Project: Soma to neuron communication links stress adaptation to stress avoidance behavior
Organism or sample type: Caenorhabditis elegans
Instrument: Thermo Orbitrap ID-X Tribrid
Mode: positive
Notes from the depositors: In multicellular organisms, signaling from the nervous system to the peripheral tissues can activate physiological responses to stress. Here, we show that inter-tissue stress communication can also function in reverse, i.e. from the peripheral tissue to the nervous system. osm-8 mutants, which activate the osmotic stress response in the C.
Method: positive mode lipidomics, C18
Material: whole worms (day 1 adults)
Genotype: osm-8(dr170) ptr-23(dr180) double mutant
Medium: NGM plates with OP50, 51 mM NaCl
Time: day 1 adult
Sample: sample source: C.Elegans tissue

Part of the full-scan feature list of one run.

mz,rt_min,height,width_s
810.6007,16.72,2.7e5,6
623.6198,16.72,2.2e5,6
746.6058,16.75,1.4e6,8
820.6985,16.75,8.5e5,6
766.5979,16.75,6.5e5,6
589.5186,16.75,4.0e5,6
817.6070,16.75,2.6e5,11
782.5670,16.75,1.8e5,5
849.7052,16.77,9.3e5,8
540.5349,16.77,8.8e5,9
1492.1674,16.80,7.2e5,6
706.5745,16.80,6.3e5,8
782.6492,16.80,5.1e5,6
833.7105,16.80,4.1e5,9
1488.1707,16.80,3.8e5,11
822.6421,16.80,3.0e5,6
845.7186,16.80,2.7e5,6
662.5716,16.80,2.6e5,12
591.5707,16.80,1.8e5,6
878.6634,16.80,1.7e5,6
777.6484,16.80,1.7e5,6
754.5717,16.82,1.3e6,11
874.7005,16.82,2.2e5,8
875.7316,16.82,2.2e5,6
786.6365,16.82,2.0e5,8
1486.1538,16.82,1.8e5,8
732.5548,16.82,1.6e5,8
653.5546,16.82,1.4e5,9
839.6605,16.85,7.8e5,9
548.5037,16.85,4.8e5,8
652.5509,16.85,2.0e5,14
798.6009,16.87,3.7e5,8
716.5820,16.87,2.1e5,8
674.5717,16.92,6.3e5,6
745.6213,16.92,3.5e5,8
748.5852,16.92,2.6e5,6
808.5830,16.92,1.4e5,6
650.5719,16.95,1.4e6,9
854.6663,16.95,6.3e5,9
364.2330,16.95,5.2e5,183
772.6661,16.95,4.1e5,6
877.7452,16.95,3.3e5,6
678.6034,16.95,3.2e5,6
655.5271,16.95,2.6e5,9
678.5666,16.95,2.2e5,14
884.6734,16.95,1.9e5,6
706.5979,16.95,1.8e5,8
718.5745,16.97,1.6e6,8
408.2592,16.97,4.3e5,183
290.1962,16.97,1.7e5,123
624.5926,17.00,8.5e5,6
824.6162,17.00,4.2e5,6
606.5820,17.00,3.4e5,6
866.6631,17.00,2.5e5,6
659.4841,17.00,1.8e5,6
329.1570,17.00,1.5e5,18
643.5272,17.02,8.5e5,9
666.6033,17.02,7.0e5,8
780.5877,17.02,3.7e5,8
844.6444,17.02,3.1e5,6
339.2892,17.02,2.9e5,9
306.1911,17.02,2.9e5,145
872.6735,17.02,2.8e5,8
728.5825,17.05,9.1e5,6
612.5562,17.05,8.9e5,9
775.6320,17.05,6.2e5,8
450.4306,17.05,5.7e5,6
788.6528,17.05,3.3e5,8
617.5116,17.08,3.5e5,9
385.1834,17.08,1.4e5,87
656.6190,17.10,3.8e5,6
640.5517,17.10,1.8e5,9
690.6032,17.13,3.7e5,6
603.5344,17.13,2.3e5,8
826.6344,17.13,2.1e5,8
770.6062,17.13,1.7e5,8
652.5514,17.15,3.3e5,6
796.5823,17.15,2.9e5,6
886.6892,17.15,1.8e5,12
748.5856,17.15,1.5e5,8
650.6083,17.15,1.4e5,6
576.5712,17.18,9.3e5,6
766.5720,17.18,4.7e5,8
616.5641,17.18,4.2e5,5
796.6657,17.18,2.9e5,6
255.1229,17.18,1.5e5,219
842.6629,17.20,9.5e5,9
789.6842,17.20,6.7e5,8
1368.1756,17.20,5.8e5,5
812.6161,17.20,5.7e5,8
1349.2144,17.23,1.3e6,6
748.6141,17.23,1.3e6,8
711.6972,17.23,1.1e6,8
682.6453,17.23,8.9e5,6
826.7493,17.23,8.3e5,8
707.6180,17.23,6.4e5,6
627.6122,17.23,5.9e5,8
1371.1954,17.23,5.6e5,6
725.7129,17.23,5.1e5,6
804.6478,17.23,4.8e5,8
1270.1599,17.23,3.9e5,6
664.5877,17.23,3.7e5,9
725.6289,17.23,3.7e5,6
1394.2720,17.23,3.6e5,5
535.5449,17.23,3.3e5,6
784.7034,17.23,3.1e5,6
448.2541,17.23,1.7e5,186
506.2959,17.23,1.4e5,151
686.5927,17.25,9.2e5,15
676.5872,17.25,5.4e5,9
651.5557,17.25,4.5e5,8
669.5666,17.28,4.3e5,9
714.6242,17.28,3.8e5,11
819.6949,17.28,3.4e5,11
788.6525,17.28,2.9e5,9
691.5483,17.28,2.4e5,14
846.7022,17.30,7.6e5,6
824.6164,17.30,3.3e5,6
823.6661,17.33,3.7e5,6
927.7596,17.33,2.2e5,6
899.7288,17.33,2.1e5,6
712.6449,17.35,1.4e6,6
798.7545,17.35,6.0e5,6
525.5605,17.35,5.2e5,6
770.7226,17.35,3.6e5,6
489.5394,17.35,3.3e5,6
753.6710,17.35,3.3e5,6
756.7080,17.35,3.0e5,6
884.6871,17.35,1.9e5,6
796.6653,17.38,1.2e6,8
836.6580,17.38,9.5e5,8
859.7342,17.38,8.2e5,8
770.6056,17.38,3.2e5,8
742.5981,17.41,1.3e6,6
770.6291,17.41,7.0e5,6
626.5719,17.41,5.9e5,9
768.5879,17.41,3.4e5,11
539.5398,17.43,1.1e6,6
830.6632,17.43,9.9e5,9
584.5977,17.43,4.8e5,6
804.6473,17.43,3.2e5,8
832.6709,17.43,1.5e5,18
631.5272,17.43,1.5e5,17
413.2662,17.46,6.2e5,157
853.6763,17.46,4.1e5,9
704.5824,17.46,3.3e5,6
756.6707,17.46,2.9e5,6
913.7448,17.46,2.8e5,8
983.8235,17.46,2.5e5,6
732.6137,17.46,1.4e5,6
941.7767,17.48,2.8e5,6
638.5720,17.51,9.9e5,8
759.6374,17.51,4.2e5,8
643.5272,17.51,3.8e5,9
762.6007,17.51,3.7e5,6
868.6815,17.51,3.6e5,8
666.6035,17.51,1.7e5,8
769.5860,17.56,1.3e6,6
686.5928,17.56,7.7e5,6
714.6244,17.56,3.1e5,8
669.5662,17.56,2.7e5,8
691.5481,17.56,2.6e5,8
768.6131,17.56,1.8e5,6
620.5976,17.58,8.7e5,6
772.6211,17.58,5.3e5,9
603.5344,17.58,1.6e5,8
666.5669,17.61,6.7e5,9
768.5876,17.61,5.3e5,8
694.5983,17.61,4.2e5,8
718.5979,17.61,4.0e5,8
730.5980,17.61,2.2e5,6
789.6476,17.61,2.0e5,8
692.5823,17.61,1.9e5,8
841.6873,17.63,6.1e5,6
870.7390,17.63,5.9e5,6
805.6162,17.63,4.6e5,6
831.6666,17.63,4.4e5,9
664.5876,17.63,3.6e5,8
596.5976,17.66,8.3e5,6
692.6168,17.66,3.0e5,6
769.6662,17.68,9.5e5,6
798.7180,17.68,7.9e5,6
815.6999,17.68,7.1e5,8
733.5949,17.68,6.7e5,6
784.6235,17.68,3.3e5,8
626.6080,17.71,5.6e5,8
850.6734,17.71,4.7e5,6
784.7024,17.71,3.3e5,8
810.5981,17.71,2.6e5,6
826.6320,17.74,5.6e5,8
780.5877,17.74,1.6e5,8
666.6507,17.76,1.5e6,8
803.6999,17.76,9.8e5,9
1052.7639,17.76,5.7e5,5
746.6291,17.76,1.9e5,6
660.5900,17.79,1.6e6,8
695.7022,17.79,1.3e6,6
683.6660,17.79,8.2e5,8
653.6554,17.79,7.7e5,6
725.7130,17.79,5.3e5,6
